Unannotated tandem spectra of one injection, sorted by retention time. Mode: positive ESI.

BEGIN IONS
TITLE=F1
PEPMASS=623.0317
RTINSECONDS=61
289.9443 7
331.9535 15
351.9616 10
393.9713 27
413.9768 16
415.9699 14
455.9867 23
457.9847 7
475.9928 24
477.9882 42
540.0059 100
541.0097 10
558.0173 37
623.0318 83
END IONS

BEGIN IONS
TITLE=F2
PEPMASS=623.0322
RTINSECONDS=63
289.9423 9
331.9536 12
351.9608 10
393.9707 25
413.9776 19
415.9731 13
455.9864 22
457.9837 9
475.9945 25
477.9886 43
540.0056 100
541.0090 11
558.0179 35
623.0314 89
END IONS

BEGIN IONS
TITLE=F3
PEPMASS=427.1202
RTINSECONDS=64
112.1240 6
115.1082 5
127.0406 11
133.1010 6
149.0431 6
153.0240 7
159.1108 6
201.1212 7
203.1011 5
240.0309 6
255.0345 5
265.0678 9
425.1783 5
427.1195 100
END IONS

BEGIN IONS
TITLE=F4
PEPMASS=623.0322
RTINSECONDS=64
289.9427 6
331.9536 13
351.9610 9
393.9697 27
413.9768 15
415.9728 12
455.9864 23
457.9828 6
475.9935 25
477.9896 41
540.0062 99
541.0072 12
558.0173 33
623.0319 100
END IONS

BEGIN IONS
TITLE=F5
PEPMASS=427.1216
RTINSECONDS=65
143.0362 7
144.0360 5
153.0130 6
161.0132 5
163.1402 6
175.0709 5
175.1081 6
195.0256 5
208.0860 6
212.0591 5
218.0640 7
348.9780 5
425.1822 6
427.1212 100
END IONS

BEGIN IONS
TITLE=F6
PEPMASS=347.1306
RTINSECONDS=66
107.0425 7
108.0440 7
120.0513 7
125.0226 7
133.1023 8
153.0176 100
185.0803 11
203.0518 13
228.0804 7
253.0858 8
257.0457 6
301.1233 19
331.1265 10
332.2280 7
END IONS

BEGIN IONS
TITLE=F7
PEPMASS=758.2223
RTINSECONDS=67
149.0462 19
167.0555 45
225.0433 23
239.0964 46
240.0972 14
281.0497 16
299.0622 100
300.0613 24
355.0680 27
359.0305 62
360.0263 19
415.0337 37
429.0860 21
644.0073 14
END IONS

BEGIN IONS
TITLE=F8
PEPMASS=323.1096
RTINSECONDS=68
109.0279 8
125.0263 7
143.0266 10
153.0191 100
154.0254 11
154.0592 8
162.0522 9
187.0701 7
204.0434 8
218.0773 8
241.0265 7
255.0269 7
263.0052 12
323.1095 11
END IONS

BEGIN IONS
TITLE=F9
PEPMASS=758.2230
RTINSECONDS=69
167.0558 55
225.0443 41
239.0939 66
281.0518 19
299.0615 100
300.0653 33
301.0620 24
344.9698 18
355.0647 38
359.0303 89
360.0298 19
361.0284 17
415.0391 35
429.0825 24
END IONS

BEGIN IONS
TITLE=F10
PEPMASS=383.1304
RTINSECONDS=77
109.0999 6
117.0665 7
149.0616 7
163.0374 13
188.0477 7
192.9725 6
204.0393 6
207.0035 8
210.9911 7
278.0359 6
293.0942 8
296.9657 7
381.2636 6
383.1329 100
END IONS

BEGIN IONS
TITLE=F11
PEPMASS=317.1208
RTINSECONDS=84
105.0342 10
109.0291 7
125.0264 11
153.0185 100
154.0181 11
155.0690 6
177.0533 7
185.0422 8
187.0147 5
192.0891 5
194.0399 6
203.1400 5
277.1285 5
315.0821 6
END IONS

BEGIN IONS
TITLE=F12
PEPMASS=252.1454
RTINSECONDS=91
98.9762 6
119.0364 11
133.0288 11
136.0615 100
143.0121 7
143.0400 6
151.0370 10
152.0426 7
165.0503 10
179.0309 34
207.0276 54
215.0401 6
235.0225 24
252.1450 10
END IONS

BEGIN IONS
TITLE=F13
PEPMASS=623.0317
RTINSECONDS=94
289.9423 6
331.9536 14
351.9600 9
393.9696 25
413.9769 15
415.9729 16
455.9878 20
457.9828 7
475.9928 26
477.9894 43
540.0059 100
541.0096 14
558.0165 36
623.0318 95
END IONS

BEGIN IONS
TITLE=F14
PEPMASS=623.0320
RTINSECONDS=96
289.9424 7
331.9531 13
351.9604 8
353.9553 7
393.9707 23
413.9768 14
415.9721 14
455.9873 22
475.9934 24
477.9885 38
540.0058 100
541.0091 13
558.0165 36
623.0319 87
END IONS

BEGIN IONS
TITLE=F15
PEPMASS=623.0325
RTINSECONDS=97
289.9429 8
331.9543 13
351.9614 10
393.9706 24
413.9778 15
415.9744 15
455.9876 21
457.9853 6
475.9940 24
477.9889 40
540.0062 100
541.0091 12
558.0162 33
623.0319 80
END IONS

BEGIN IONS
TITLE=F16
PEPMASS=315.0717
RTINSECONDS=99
97.0232 8
105.0344 20
141.0526 7
149.0552 15
153.0177 100
154.0180 13
161.0957 7
163.0397 6
182.0503 7
185.0403 7
217.0531 8
235.0239 7
263.0005 7
306.0722 7
END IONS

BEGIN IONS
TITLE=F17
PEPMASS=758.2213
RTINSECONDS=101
167.0557 49
225.0440 28
239.0934 49
240.0965 18
285.0100 17
299.0618 100
300.0620 20
344.9764 29
355.0738 36
359.0302 36
360.0285 18
415.0356 21
429.0876 35
503.1085 17
END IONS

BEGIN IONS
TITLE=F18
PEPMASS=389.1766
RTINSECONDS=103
135.0782 8
139.1170 5
147.0330 5
149.0292 14
153.0152 5
196.0756 5
215.0580 7
221.0055 5
227.1278 6
230.0825 5
242.0759 5
286.0904 5
387.1641 17
389.1787 100
END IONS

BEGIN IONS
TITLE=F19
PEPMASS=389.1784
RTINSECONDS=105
105.0735 6
110.9749 6
147.0442 9
149.0188 17
153.0168 12
161.0605 10
171.0997 5
191.1135 7
210.0897 6
227.0193 5
227.1278 8
237.0364 6
387.1615 17
389.1776 100
END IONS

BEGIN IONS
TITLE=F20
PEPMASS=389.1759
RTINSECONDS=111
133.0663 5
147.0443 5
149.0216 6
161.0573 4
163.0393 8
171.0980 7
177.0590 5
205.0763 5
214.0323 4
227.1212 6
263.0084 7
303.1459 7
387.1597 15
389.1772 100
END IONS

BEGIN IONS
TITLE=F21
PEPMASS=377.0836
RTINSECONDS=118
127.0412 8
136.0486 8
137.0568 32
153.0206 20
163.0389 43
179.0314 17
195.1299 8
198.0505 8
215.0534 16
226.9891 9
273.0386 16
331.0755 14
359.0692 15
377.0873 100
END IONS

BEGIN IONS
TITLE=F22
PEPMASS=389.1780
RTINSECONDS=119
121.0440 3
147.0435 3
149.0241 12
153.0198 3
163.0412 3
177.0579 4
181.0439 3
209.1077 4
221.0644 3
227.1226 3
245.0684 3
301.1077 3
387.1617 21
389.1742 100
END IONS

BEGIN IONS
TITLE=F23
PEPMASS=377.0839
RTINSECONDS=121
135.0428 20
145.0274 11
163.0402 38
165.0026 7
169.0485 9
179.0380 9
197.0456 8
203.0322 7
215.0529 31
216.0531 7
255.0159 7
273.0281 13
359.0769 19
377.0869 100
END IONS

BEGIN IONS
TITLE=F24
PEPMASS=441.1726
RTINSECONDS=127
124.0419 7
127.0408 23
153.0175 20
193.0533 7
223.0231 15
237.0303 6
255.0246 9
257.0167 6
259.1090 6
291.1043 6
295.0457 7
324.1450 6
366.1212 20
441.1724 100
END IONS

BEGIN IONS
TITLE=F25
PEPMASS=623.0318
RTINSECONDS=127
289.9430 5
331.9542 13
351.9595 8
393.9707 22
413.9777 16
415.9728 14
455.9861 20
457.9841 7
475.9940 26
477.9887 40
540.0052 100
541.0057 11
558.0173 35
623.0317 95
END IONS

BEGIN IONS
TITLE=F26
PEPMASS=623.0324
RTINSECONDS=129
289.9435 8
331.9548 11
351.9605 10
393.9700 26
413.9779 16
415.9722 14
455.9878 25
457.9855 8
475.9922 25
477.9892 46
540.0058 100
541.0067 11
558.0165 38
623.0318 93
END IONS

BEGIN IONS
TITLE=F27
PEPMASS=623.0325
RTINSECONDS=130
289.9431 8
331.9536 11
351.9595 10
393.9701 26
413.9758 13
415.9720 16
455.9864 20
457.9811 7
475.9933 25
477.9890 38
540.0053 100
541.0090 13
558.0155 31
623.0311 86
END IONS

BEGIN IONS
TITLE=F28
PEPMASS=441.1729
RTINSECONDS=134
111.1172 4
113.0149 3
127.0379 4
153.0199 32
179.9847 3
182.0856 3
193.0462 5
213.0469 3
248.9953 3
253.0388 3
281.0235 3
317.0842 8
373.1814 3
441.1722 100
END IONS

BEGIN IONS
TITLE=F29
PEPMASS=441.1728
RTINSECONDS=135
98.9729 4
113.0183 3
127.0365 8
153.0176 21
159.0415 4
185.0483 4
202.0436 3
205.0753 4
217.0892 3
279.1220 4
355.0713 4
366.1285 8
439.1565 5
441.1723 100
END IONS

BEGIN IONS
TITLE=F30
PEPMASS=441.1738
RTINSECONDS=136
98.9759 3
127.0373 10
128.0213 4
147.0446 7
153.0190 24
185.0435 7
201.0363 4
204.0773 7
223.0204 4
259.0168 4
351.1065 4
366.1288 6
439.1522 4
441.1738 100
END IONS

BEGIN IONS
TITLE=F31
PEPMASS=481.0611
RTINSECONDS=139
153.0194 50
191.0355 37
217.0121 22
219.0255 43
221.0071 18
235.0198 54
245.0144 32
247.0215 38
263.0153 36
273.0036 20
275.0227 23
321.0217 22
337.0184 100
481.0652 22
END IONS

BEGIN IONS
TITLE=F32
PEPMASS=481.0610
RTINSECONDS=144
153.0178 98
177.0552 22
217.0155 32
219.0283 61
235.0240 70
236.0263 26
247.0254 20
263.0214 19
272.9974 25
275.0174 40
277.0321 30
301.0001 20
337.0177 100
481.0647 27
END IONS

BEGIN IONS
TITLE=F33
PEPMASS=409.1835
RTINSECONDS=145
111.0595 2
120.0821 2
133.1022 2
153.0178 3
177.0039 2
193.0157 2
203.0517 11
249.1090 2
250.1115 2
271.1098 2
272.1068 2
341.1118 2
374.1431 2
409.1838 100
END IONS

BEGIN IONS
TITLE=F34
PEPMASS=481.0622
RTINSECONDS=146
153.0176 52
154.0221 12
191.0357 12
219.0263 14
235.0256 41
245.0058 13
263.0196 17
273.0026 16
275.0162 25
277.0368 13
291.0149 16
337.0181 100
338.0197 15
481.0597 42
END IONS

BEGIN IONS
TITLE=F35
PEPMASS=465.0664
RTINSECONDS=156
153.0185 13
205.0485 3
213.1613 5
231.0274 7
231.1740 9
249.1842 4
259.0230 26
260.0288 4
275.0201 3
277.0337 100
278.0369 18
303.0131 17
304.0154 3
411.2382 10
END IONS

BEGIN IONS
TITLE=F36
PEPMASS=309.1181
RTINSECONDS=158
97.0262 8
111.0427 7
121.0992 6
129.0571 6
165.0176 11
179.0296 6
189.0156 7
191.0373 7
217.0107 17
221.0070 100
222.0090 15
245.0050 8
249.0032 7
275.1380 6
END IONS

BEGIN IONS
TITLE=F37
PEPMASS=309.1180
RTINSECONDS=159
97.0279 5
129.0526 5
143.0323 6
147.0617 5
165.0239 6
179.0369 6
193.0136 8
207.0258 8
217.0114 13
219.0272 7
221.0086 100
222.0117 7
249.0042 15
263.0178 5
END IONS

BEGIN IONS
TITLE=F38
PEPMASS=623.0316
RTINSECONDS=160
289.9442 6
331.9531 11
351.9597 9
393.9698 22
413.9760 13
415.9727 14
455.9870 19
457.9852 7
475.9937 23
477.9887 35
540.0055 100
541.0086 11
558.0162 32
623.0311 97
END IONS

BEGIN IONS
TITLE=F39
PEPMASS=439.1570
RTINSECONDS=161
153.0190 4
153.1257 1
167.0704 1
180.0811 1
191.0374 2
261.0360 2
265.0342 2
277.0321 3
293.1016 11
294.1004 2
309.0603 2
327.0728 4
328.0788 3
439.1558 100
END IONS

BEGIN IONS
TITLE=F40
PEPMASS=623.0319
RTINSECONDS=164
289.9437 6
331.9536 10
351.9597 8
393.9697 20
413.9772 13
415.9712 13
455.9866 20
457.9809 6
475.9934 21
477.9886 36
540.0055 92
541.0074 11
558.0157 33
623.0316 100
END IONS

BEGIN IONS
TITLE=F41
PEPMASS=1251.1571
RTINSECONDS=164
277.0341 36
278.0401 5
303.0130 40
304.0184 7
319.0087 3
321.0232 5
337.0196 21
338.0204 3
429.0427 5
463.0527 9
783.0665 100
784.0701 38
785.0760 14
786.0774 3
END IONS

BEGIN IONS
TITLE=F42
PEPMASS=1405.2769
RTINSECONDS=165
129.0541 1
153.0179 34
154.0214 2
171.0289 1
281.0644 2
299.0754 20
300.0802 3
317.0867 4
451.0856 3
469.0963 100
470.0999 23
471.1022 4
END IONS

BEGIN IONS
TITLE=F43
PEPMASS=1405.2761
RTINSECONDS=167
153.0181 41
154.0212 3
281.0663 1
299.0760 22
300.0786 2
303.0133 2
317.0857 4
451.0874 3
469.0965 100
470.1005 22
471.1022 4
939.1073 1
END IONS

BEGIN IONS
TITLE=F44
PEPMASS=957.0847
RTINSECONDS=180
153.0177 30
193.0126 7
221.0077 20
275.0191 8
277.0340 100
278.0365 15
303.0139 17
319.0050 9
337.0183 37
339.0359 8
449.0333 9
463.0517 5
477.0286 20
957.0825 32
END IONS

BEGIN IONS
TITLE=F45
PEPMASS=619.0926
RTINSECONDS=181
153.0178 100
154.0217 8
303.0491 26
304.0524 6
331.9540 6
393.9710 11
413.9772 6
415.9715 6
455.9878 11
475.9931 10
477.9883 19
540.0051 52
541.0094 4
558.0148 16
END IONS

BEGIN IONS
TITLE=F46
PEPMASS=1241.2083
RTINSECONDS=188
153.0184 93
154.0216 7
281.0669 3
299.0757 16
305.0289 100
306.0323 18
451.0866 26
452.0911 6
469.0995 5
603.0979 6
604.0983 3
621.1068 28
622.0284 7
622.1110 8
END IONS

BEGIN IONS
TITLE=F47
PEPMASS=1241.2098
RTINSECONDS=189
153.0179 96
154.0214 7
281.0650 3
299.0768 13
305.0289 100
306.0314 16
451.0865 26
452.0887 5
469.0963 7
603.0962 7
604.0966 3
621.1075 24
622.0290 7
622.1116 7
END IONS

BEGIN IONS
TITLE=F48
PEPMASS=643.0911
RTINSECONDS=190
138.0592 6
153.0171 76
154.0215 10
193.1203 16
211.1334 5
226.9780 6
267.1558 7
285.1657 7
360.9890 5
491.0753 8
507.0403 12
525.0583 5
526.0582 4
643.0927 100
END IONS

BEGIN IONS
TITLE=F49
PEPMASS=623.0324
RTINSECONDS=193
153.0175 20
331.9531 11
351.9599 9
393.9707 22
413.9779 14
415.9710 15
455.9875 20
457.9826 6
475.9948 20
477.9891 37
540.0063 100
541.0087 13
558.0172 31
623.0317 89
END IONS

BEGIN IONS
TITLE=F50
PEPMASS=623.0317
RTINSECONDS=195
153.0175 14
289.9428 6
331.9534 11
351.9599 9
393.9702 18
413.9759 12
415.9722 14
455.9867 19
475.9924 21
477.9885 39
540.0051 100
541.0056 10
558.0158 32
623.0309 93
END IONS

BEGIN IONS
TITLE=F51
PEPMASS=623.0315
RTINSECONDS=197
153.0182 9
289.9428 7
331.9523 11
351.9601 9
393.9703 20
413.9762 13
415.9736 14
455.9863 19
475.9933 21
477.9884 37
540.0052 100
541.0074 13
558.0161 33
623.0307 98
END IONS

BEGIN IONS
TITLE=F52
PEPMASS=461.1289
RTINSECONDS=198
105.0711 7
109.0279 7
127.0415 6
132.1012 15
137.0614 9
147.0460 10
153.0172 100
154.0240 11
189.0943 6
221.0450 8
274.1120 6
303.0481 6
415.2041 8
458.2468 21
END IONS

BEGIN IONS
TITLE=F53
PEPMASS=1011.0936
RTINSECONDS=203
277.0345 36
302.0052 35
303.0131 62
337.0178 78
351.0349 74
383.0039 36
438.9934 100
453.0085 34
463.0526 33
484.9966 35
491.0446 74
499.0148 51
505.0607 48
1011.0922 69
END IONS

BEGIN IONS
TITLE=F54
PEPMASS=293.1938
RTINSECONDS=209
156.1353 4
193.0750 5
193.1222 4
194.0863 9
207.0908 4
212.0960 10
230.1059 95
231.1097 7
248.1160 100
249.1205 13
257.1171 33
258.1196 4
271.1313 3
275.1256 7
END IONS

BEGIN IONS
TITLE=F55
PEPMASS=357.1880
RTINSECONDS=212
109.0603 7
121.0618 6
122.0356 6
147.0421 17
153.0169 17
162.0676 8
173.0780 10
176.1436 6
207.0693 8
243.0921 6
264.0748 6
281.1170 8
325.1699 12
357.1893 100
END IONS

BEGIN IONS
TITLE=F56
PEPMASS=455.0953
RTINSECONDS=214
123.1169 5
135.0784 5
153.0158 13
163.0406 7
165.0582 6
191.0333 100
192.0355 13
259.0592 17
293.1385 5
301.0740 8
303.0490 6
308.0239 5
309.0381 7
379.0349 7
END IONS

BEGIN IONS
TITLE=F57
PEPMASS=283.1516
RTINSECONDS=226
143.0400 7
145.0469 6
153.0214 27
154.0200 4
177.0060 6
177.0591 4
208.1054 4
214.0770 3
225.1061 11
233.1161 5
243.0853 5
251.1251 98
252.1316 10
283.1513 100
END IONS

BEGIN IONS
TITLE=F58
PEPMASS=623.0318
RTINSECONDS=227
289.9414 7
331.9527 13
351.9613 7
393.9707 18
413.9768 13
415.9706 13
455.9869 20
457.9828 7
475.9928 21
477.9887 32
540.0053 100
541.0096 13
558.0161 36
623.0309 97
END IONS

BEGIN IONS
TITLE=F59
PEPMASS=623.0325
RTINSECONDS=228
289.9424 6
331.9522 11
351.9597 9
353.9548 6
393.9685 21
413.9758 14
415.9730 15
455.9864 17
475.9945 21
477.9879 37
540.0054 100
541.0070 12
558.0145 33
623.0305 95
END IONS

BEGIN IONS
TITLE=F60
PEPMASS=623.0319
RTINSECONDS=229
289.9437 8
331.9529 12
351.9623 11
353.9580 6
393.9700 22
413.9756 14
415.9731 13
455.9863 21
475.9935 23
477.9888 38
540.0063 100
541.0089 10
558.0153 31
623.0312 88
END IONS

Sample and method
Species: Acer (maple)
Mass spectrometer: maXis
Run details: material: maple leaves; method: C18 reversed phase LC, maXis Q-TOF, ESI positive; extract: dichloromethane-methanol (2:1)
Dataset: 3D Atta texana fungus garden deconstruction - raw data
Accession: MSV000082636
